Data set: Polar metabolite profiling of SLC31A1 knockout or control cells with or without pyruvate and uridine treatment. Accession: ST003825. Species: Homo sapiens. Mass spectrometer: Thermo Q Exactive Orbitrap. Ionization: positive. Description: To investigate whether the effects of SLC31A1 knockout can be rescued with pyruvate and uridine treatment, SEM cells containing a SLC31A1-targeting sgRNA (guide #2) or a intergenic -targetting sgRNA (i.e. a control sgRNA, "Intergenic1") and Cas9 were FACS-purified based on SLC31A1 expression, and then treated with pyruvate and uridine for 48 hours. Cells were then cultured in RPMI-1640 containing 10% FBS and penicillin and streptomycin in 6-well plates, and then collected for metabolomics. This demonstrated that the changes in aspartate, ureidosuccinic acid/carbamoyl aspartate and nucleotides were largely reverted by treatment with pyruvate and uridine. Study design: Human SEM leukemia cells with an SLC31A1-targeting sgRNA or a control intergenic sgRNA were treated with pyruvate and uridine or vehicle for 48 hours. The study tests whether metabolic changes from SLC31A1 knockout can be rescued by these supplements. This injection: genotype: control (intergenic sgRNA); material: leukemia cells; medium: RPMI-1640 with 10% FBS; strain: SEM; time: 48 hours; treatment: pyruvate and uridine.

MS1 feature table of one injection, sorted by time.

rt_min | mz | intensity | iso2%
11.11 | 372.091 | 4.0e4 | -
11.11 | 222.097 | 3.5e4 | -
11.11 | 158.045 | 3.5e4 | -
11.11 | 172.116 | 3.5e4 | -
11.11 | 389.080 | 3.1e4 | -
11.13 | 418.096 | 6.0e4 | -
11.13 | 150.027 | 3.6e4 | -
11.16 | 330.029 | 6.9e4 | -
11.16 | 355.097 | 6.6e4 | -
11.16 | 265.055 | 5.9e4 | -
11.16 | 463.990 | 4.8e4 | -
11.16 | 266.134 | 4.8e4 | -
11.16 | 430.119 | 3.7e4 | -
11.16 | 542.116 | 3.6e4 | -
11.18 | 353.086 | 5.6e4 | -
11.18 | 808.020 | 4.6e4 | -
11.18 | 560.122 | 3.5e4 | -
11.18 | 128.071 | 3.2e4 | -
11.21 | 426.006 | 3.8e5 | -
11.21 | 112.051 | 1.7e5 | -
11.21 | 288.071 | 9.1e4 | -
11.21 | 467.020 | 6.9e4 | -
11.21 | 807.038 | 6.0e4 | -
11.21 | 482.002 | 4.0e4 | -
11.21 | 398.071 | 3.8e4 | -
11.21 | 549.109 | 3.0e4 | -
11.23 | 346.087 | 2.2e5 | -
11.23 | 354.083 | 2.1e5 | -
11.23 | 460.129 | 6.4e4 | -
11.23 | 359.038 | 5.6e4 | -
11.23 | 338.089 | 2.8e4 | -
11.26 | 422.091 | 4.9e4 | -
11.26 | 556.148 | 4.7e4 | -
11.26 | 403.097 | 2.7e4 | -
11.28 | 445.110 | 3.2e4 | -
11.28 | 496.110 | 3.0e4 | -
11.28 | 410.091 | 2.7e4 | -
11.31 | 618.069 | 1.4e5 | -
11.31 | 521.113 | 6.0e4 | -
11.31 | 202.119 | 5.9e4 | -
11.31 | 329.048 | 4.6e4 | -
11.31 | 444.378 | 3.8e4 | -
11.31 | 95.060 | 3.1e4 | -
11.34 | 477.084 | 2.0e5 | -
11.34 | 383.092 | 1.4e5 | -
11.34 | 746.095 | 1.3e5 | -
11.34 | 645.127 | 1.1e5 | -
11.34 | 705.934 | 9.8e4 | -
11.34 | 175.144 | 6.0e4 | -
11.34 | 467.114 | 5.2e4 | -
11.34 | 171.029 | 5.0e4 | -
11.34 | 291.032 | 4.7e4 | -
11.34 | 512.123 | 3.7e4 | -
11.34 | 360.053 | 3.5e4 | -
11.34 | 344.107 | 3.3e4 | -
11.34 | 222.097 | 3.1e4 | -
11.36 | 242.642 | 3.0e5 | -
11.36 | 472.128 | 2.6e5 | -
11.36 | 328.086 | 1.4e5 | -
11.36 | 706.077 | 1.1e5 | -
11.36 | 706.363 | 1.0e5 | -
11.36 | 236.124 | 8.5e4 | -
11.36 | 484.275 | 7.6e4 | -
11.36 | 486.125 | 6.2e4 | -
11.36 | 369.052 | 6.1e4 | -
11.36 | 386.079 | 5.8e4 | -
11.36 | 267.119 | 5.6e4 | -
11.36 | 444.077 | 4.6e4 | -
11.36 | 216.050 | 4.5e4 | -
11.36 | 602.155 | 4.4e4 | -
11.36 | 282.082 | 4.4e4 | -
11.36 | 705.790 | 4.3e4 | -
11.36 | 352.123 | 4.0e4 | -
11.36 | 506.076 | 4.0e4 | -
11.36 | 301.065 | 3.7e4 | -
11.36 | 331.065 | 3.4e4 | -
11.36 | 489.085 | 3.4e4 | -
11.36 | 310.112 | 2.7e4 | -
11.39 | 507.097 | 1.6e5 | -
11.39 | 185.111 | 1.2e5 | -
11.39 | 247.045 | 1.1e5 | -
11.39 | 438.095 | 7.3e4 | -
11.39 | 618.319 | 6.8e4 | -
11.39 | 225.072 | 5.9e4 | -
11.39 | 190.035 | 5.0e4 | -
11.39 | 143.081 | 3.1e4 | -
11.39 | 382.096 | 3.0e4 | -
11.39 | 218.066 | 2.7e4 | -
11.41 | 443.050 | 2.6e5 | -
11.41 | 247.056 | 2.6e5 | -
11.41 | 165.051 | 1.1e5 | -
11.41 | 363.052 | 1.1e5 | -
11.41 | 465.032 | 1.0e5 | -
11.41 | 315.067 | 8.1e4 | -
11.41 | 323.045 | 7.8e4 | -
11.41 | 200.040 | 6.0e4 | -
11.41 | 274.041 | 5.3e4 | -
11.41 | 156.991 | 5.0e4 | -
11.41 | 207.061 | 4.5e4 | -
11.41 | 988.309 | 4.4e4 | -
11.41 | 115.050 | 3.7e4 | -
11.41 | 500.160 | 3.5e4 | -
11.41 | 228.975 | 2.9e4 | -
11.44 | 618.194 | 1.1e5 | -
11.44 | 213.035 | 1.1e5 | -
11.44 | 165.068 | 7.0e4 | -
11.44 | 238.038 | 6.9e4 | -
11.44 | 460.077 | 6.5e4 | -
11.44 | 82.014 | 6.4e4 | -
11.44 | 254.062 | 6.2e4 | -
11.44 | 199.108 | 5.7e4 | -
11.44 | 194.030 | 4.6e4 | -
11.44 | 823.591 | 4.5e4 | -
11.44 | 289.066 | 4.5e4 | -
11.44 | 238.049 | 4.3e4 | -
11.44 | 987.908 | 4.1e4 | -
11.44 | 231.061 | 3.3e4 | -
11.46 | 236.051 | 2.3e5 | -
11.46 | 174.998 | 8.4e4 | -
11.46 | 117.113 | 6.5e4 | -
11.46 | 255.009 | 6.1e4 | -
11.46 | 270.002 | 3.6e4 | -
11.46 | 382.133 | 2.8e4 | -
11.49 | 617.943 | 1.4e5 | -
11.49 | 617.818 | 8.9e4 | -
11.49 | 211.019 | 6.4e4 | -
11.49 | 207.109 | 5.2e4 | -
11.49 | 286.055 | 5.0e4 | -
11.49 | 988.108 | 5.0e4 | -
11.49 | 618.445 | 4.6e4 | -
11.49 | 193.008 | 4.1e4 | -
11.49 | 433.037 | 3.8e4 | -
11.49 | 252.029 | 3.4e4 | -
11.49 | 172.060 | 3.0e4 | -
11.51 | 428.082 | 2.5e5 | -
11.51 | 706.220 | 1.2e5 | -
11.51 | 190.119 | 9.9e4 | -
11.51 | 388.047 | 7.3e4 | -
11.51 | 417.064 | 5.4e4 | -
11.51 | 823.423 | 4.6e4 | -
11.51 | 500.124 | 3.0e4 | -
11.51 | 345.041 | 3.0e4 | -
11.54 | 203.150 | 3.0e5 | -
11.54 | 410.072 | 1.1e5 | -
11.54 | 427.085 | 6.6e4 | -
11.54 | 721.501 | 3.7e4 | -
11.54 | 185.165 | 3.6e4 | -
11.54 | 540.101 | 3.5e4 | -
11.54 | 823.925 | 3.1e4 | -
11.54 | 515.100 | 2.8e4 | -
11.57 | 180.087 | 2.1e5 | -
11.57 | 359.059 | 1.2e5 | -
11.57 | 490.139 | 9.5e4 | -
11.57 | 590.087 | 7.6e4 | -
11.57 | 220.093 | 7.3e4 | -
11.57 | 168.065 | 2.8e4 | -
11.57 | 344.058 | 2.8e4 | -
11.59 | 376.086 | 1.5e5 | -
11.59 | 449.089 | 1.1e5 | -
11.59 | 455.102 | 9.8e4 | -
11.59 | 495.095 | 8.0e4 | -
11.59 | 616.157 | 4.3e4 | -
11.59 | 603.140 | 3.5e4 | -
11.59 | 259.092 | 3.4e4 | -
11.62 | 613.154 | 2.4e5 | -
11.62 | 319.076 | 2.3e5 | -
11.62 | 454.096 | 1.2e5 | -
11.62 | 343.064 | 6.7e4 | -
11.62 | 355.065 | 5.1e4 | -
11.62 | 404.117 | 4.7e4 | -
11.62 | 641.144 | 3.7e4 | -
11.62 | 465.084 | 3.7e4 | -
11.62 | 160.133 | 3.2e4 | -
11.62 | 274.056 | 2.8e4 | -
11.64 | 619.162 | 4.0e5 | 9
11.64 | 407.080 | 1.1e5 | -
11.64 | 475.082 | 5.9e4 | -
11.64 | 333.021 | 3.0e4 | -
11.64 | 542.116 | 3.0e4 | -
11.64 | 154.097 | 2.8e4 | -
11.67 | 340.122 | 1.4e5 | -
11.67 | 572.143 | 4.0e4 | -
11.67 | 514.120 | 3.4e4 | -
11.67 | 332.974 | 2.6e4 | -
11.69 | 409.096 | 2.4e5 | -
11.69 | 263.087 | 2.3e5 | -
11.69 | 249.071 | 1.4e5 | -
11.69 | 245.076 | 1.0e5 | -
11.69 | 215.081 | 4.6e4 | -
11.69 | 142.939 | 3.8e4 | -
11.69 | 491.063 | 3.7e4 | -
11.69 | 256.175 | 2.9e4 | -
11.72 | 411.112 | 2.7e5 | -
11.72 | 312.092 | 2.3e5 | -
11.72 | 208.093 | 1.7e5 | -
11.72 | 486.108 | 1.5e5 | -
11.72 | 277.055 | 1.1e5 | -
11.72 | 183.029 | 1.0e5 | -
11.72 | 434.091 | 7.3e4 | -
11.72 | 532.131 | 6.5e4 | -
11.72 | 618.318 | 5.5e4 | -
11.72 | 425.093 | 3.4e4 | -
11.72 | 510.144 | 2.9e4 | -
11.72 | 142.050 | 2.6e4 | -
11.72 | 158.081 | 2.6e4 | -
11.74 | 384.076 | 3.1e5 | -
11.74 | 389.031 | 1.0e5 | -
11.74 | 506.958 | 9.1e4 | -
11.74 | 280.066 | 3.7e4 | -
11.74 | 398.090 | 3.5e4 | -
11.77 | 547.972 | 2.4e5 | 16
11.77 | 506.943 | 1.5e5 | -
11.77 | 427.107 | 5.7e4 | -
11.77 | 507.026 | 5.3e4 | -
11.77 | 370.076 | 4.4e4 | -
11.77 | 716.977 | 4.0e4 | -
11.80 | 152.056 | 2.8e5 | -
11.80 | 466.012 | 2.7e5 | -
11.80 | 356.081 | 2.4e5 | -
11.80 | 523.971 | 9.4e4 | -
11.80 | 97.028 | 6.4e4 | -
11.80 | 299.039 | 5.4e4 | -
11.80 | 906.001 | 5.4e4 | -
11.80 | 887.049 | 4.9e4 | -
11.80 | 522.008 | 4.2e4 | -
11.80 | 401.101 | 4.1e4 | -
11.80 | 397.097 | 2.9e4 | -
11.80 | 487.995 | 2.7e4 | -
11.82 | 994.102 | 6.4e4 | -
11.82 | 310.008 | 5.8e4 | -
11.82 | 302.050 | 5.2e4 | -
11.82 | 157.170 | 3.9e4 | -
11.82 | 485.089 | 3.0e4 | -
11.82 | 333.085 | 2.6e4 | -
11.85 | 828.085 | 2.2e5 | -
11.85 | 710.358 | 1.9e5 | -
11.85 | 993.902 | 1.2e5 | -
11.85 | 370.096 | 1.1e5 | -
11.85 | 709.643 | 1.0e5 | -
11.85 | 507.054 | 7.0e4 | -
11.85 | 516.119 | 6.5e4 | -
11.85 | 830.503 | 5.0e4 | -
11.85 | 706.506 | 4.9e4 | -
11.85 | 705.790 | 4.1e4 | -
11.85 | 305.060 | 3.3e4 | -
11.85 | 994.303 | 3.2e4 | -
11.85 | 292.066 | 3.0e4 | -
11.85 | 421.096 | 3.0e4 | -
11.85 | 500.124 | 2.8e4 | -
11.87 | 710.072 | 3.6e5 | -
11.87 | 709.786 | 2.6e5 | -
11.87 | 710.215 | 2.5e5 | -
11.87 | 315.067 | 9.2e4 | -
11.87 | 830.420 | 7.3e4 | -
11.87 | 165.106 | 4.9e4 | -
11.87 | 274.040 | 4.2e4 | -
11.87 | 823.758 | 4.1e4 | -
11.87 | 301.066 | 4.0e4 | -
11.87 | 460.203 | 3.3e4 | -
11.87 | 240.142 | 3.2e4 | -
11.87 | 174.112 | 2.9e4 | -
11.87 | 127.039 | 2.7e4 | -
11.90 | 709.929 | 3.8e5 | -
11.90 | 363.066 | 3.2e5 | -
11.90 | 297.056 | 2.4e5 | 16
11.90 | 317.048 | 2.2e5 | -
11.90 | 215.016 | 1.1e5 | -
11.90 | 256.030 | 9.6e4 | -
11.90 | 710.502 | 8.9e4 | -
11.90 | 455.023 | 8.2e4 | -
11.90 | 827.751 | 7.5e4 | -
11.90 | 375.052 | 6.2e4 | -
11.90 | 243.026 | 5.2e4 | -
11.90 | 152.092 | 4.7e4 | -
11.90 | 345.049 | 3.5e4 | -
11.90 | 207.061 | 3.4e4 | -
11.90 | 373.015 | 2.9e4 | -
11.92 | 357.042 | 1.6e5 | -
11.92 | 337.076 | 7.2e4 | -
11.92 | 352.086 | 7.0e4 | -
11.92 | 621.188 | 6.4e4 | -
11.92 | 993.100 | 6.2e4 | -
11.92 | 474.096 | 5.4e4 | -
11.92 | 175.180 | 4.6e4 | -
11.92 | 830.753 | 3.5e4 | -
11.92 | 512.123 | 3.2e4 | -
11.92 | 320.000 | 3.1e4 | -
11.92 | 636.158 | 2.9e4 | -
11.95 | 827.918 | 1.7e5 | -
11.95 | 993.501 | 1.6e5 | -
11.95 | 362.082 | 1.3e5 | -
11.95 | 993.301 | 9.7e4 | -
11.95 | 621.314 | 8.3e4 | -
11.95 | 529.081 | 6.8e4 | -
11.95 | 194.085 | 5.4e4 | -
11.95 | 315.033 | 3.1e4 | -
11.95 | 514.103 | 2.9e4 | -
11.97 | 993.702 | 1.4e5 | -
11.97 | 621.564 | 7.0e4 | -
11.97 | 341.002 | 6.5e4 | -
11.97 | 710.645 | 6.1e4 | -
11.97 | 269.029 | 5.3e4 | -
11.97 | 335.060 | 4.1e4 | -
11.97 | 567.115 | 3.6e4 | -
11.97 | 420.019 | 3.4e4 | -
11.97 | 646.142 | 3.4e4 | -
12.00 | 398.994 | 8.2e4 | -
12.00 | 585.127 | 6.0e4 | -
12.00 | 649.096 | 5.1e4 | -
12.00 | 266.050 | 4.6e4 | -
12.00 | 461.104 | 4.3e4 | -
12.00 | 189.179 | 4.1e4 | -
12.02 | 488.124 | 1.3e5 | -
12.02 | 606.083 | 1.1e5 | -
12.02 | 828.754 | 7.5e4 | -
12.02 | 621.439 | 6.5e4 | -
12.02 | 830.588 | 6.5e4 | -
12.02 | 618.146 | 5.1e4 | -
12.02 | 243.965 | 4.0e4 | -
12.02 | 227.183 | 3.5e4 | -
12.02 | 397.097 | 3.4e4 | -
12.02 | 193.134 | 2.9e4 | -
12.02 | 284.991 | 2.7e4 | -
12.05 | 337.135 | 7.4e4 | -
12.05 | 493.079 | 7.1e4 | -
12.05 | 478.087 | 3.8e4 | -
12.05 | 536.007 | 3.4e4 | -
12.05 | 406.058 | 2.8e4 | -
12.05 | 150.055 | 2.6e4 | -
12.08 | 320.060 | 1.7e5 | -
12.08 | 406.096 | 1.4e5 | -
12.08 | 208.045 | 6.7e4 | -
12.08 | 292.988 | 3.0e4 | -
12.08 | 515.101 | 2.9e4 | -
12.08 | 523.129 | 2.6e4 | -
12.10 | 483.991 | 3.8e5 | -
12.10 | 399.091 | 1.6e5 | -
12.10 | 405.043 | 1.3e5 | -
12.10 | 342.042 | 5.6e4 | -
12.10 | 427.025 | 3.9e4 | -
12.10 | 475.107 | 3.6e4 | -
12.10 | 383.060 | 3.0e4 | -
12.13 | 382.077 | 1.3e5 | -
12.13 | 505.958 | 9.4e4 | -
12.13 | 468.097 | 6.0e4 | -
12.13 | 546.988 | 4.7e4 | -
12.13 | 423.076 | 4.3e4 | -
12.15 | 463.071 | 1.9e5 | -
12.15 | 485.053 | 1.5e5 | -
12.15 | 458.113 | 6.7e4 | -
12.15 | 508.128 | 3.4e4 | -
12.15 | 305.050 | 3.0e4 | -
12.15 | 404.046 | 2.9e4 | -
12.15 | 287.039 | 2.7e4 | -
12.15 | 347.059 | 2.6e4 | -
12.18 | 306.092 | 1.5e5 | -
12.18 | 554.132 | 3.6e4 | -
12.18 | 321.044 | 3.4e4 | -
12.18 | 549.109 | 3.3e4 | -
12.18 | 560.123 | 3.2e4 | -
12.18 | 501.028 | 2.9e4 | -
12.18 | 386.108 | 2.7e4 | -
12.20 | 407.042 | 3.5e5 | -
12.20 | 423.016 | 6.1e4 | -
12.20 | 539.117 | 5.9e4 | -
12.20 | 328.074 | 4.5e4 | -
12.23 | 461.358 | 5.0e4 | -
12.23 | 302.243 | 2.7e4 | -
12.23 | 572.143 | 2.7e4 | -
12.25 | 189.160 | 1.9e5 | -
12.25 | 493.095 | 3.1e4 | -
12.28 | 429.023 | 2.8e4 | -
12.31 | 601.123 | 8.2e4 | -
12.31 | 367.049 | 3.3e4 | -
12.31 | 402.043 | 2.8e4 | -
12.33 | 397.086 | 1.1e5 | -
12.33 | 450.087 | 5.1e4 | -
12.33 | 433.059 | 4.8e4 | -
12.33 | 630.147 | 3.7e4 | -
12.33 | 396.091 | 3.2e4 | -
12.33 | 327.031 | 3.0e4 | -
12.36 | 584.139 | 7.0e4 | -
12.36 | 589.098 | 2.9e4 | -
12.36 | 623.102 | 2.7e4 | -
12.38 | 424.100 | 1.8e5 | -
12.38 | 498.108 | 7.6e4 | -
12.38 | 405.064 | 4.8e4 | -
12.38 | 256.175 | 3.5e4 | -
12.38 | 732.178 | 3.1e4 | -
12.41 | 249.108 | 2.0e5 | -
12.41 | 231.097 | 1.7e5 | -
12.41 | 258.110 | 1.5e5 | -
12.41 | 321.092 | 8.2e4 | -
12.41 | 247.093 | 7.1e4 | -
12.41 | 191.139 | 6.1e4 | -
12.41 | 280.113 | 5.8e4 | -
12.41 | 510.120 | 5.0e4 | -
12.41 | 201.087 | 3.9e4 | -
12.41 | 308.090 | 3.6e4 | -
12.41 | 511.091 | 3.5e4 | -
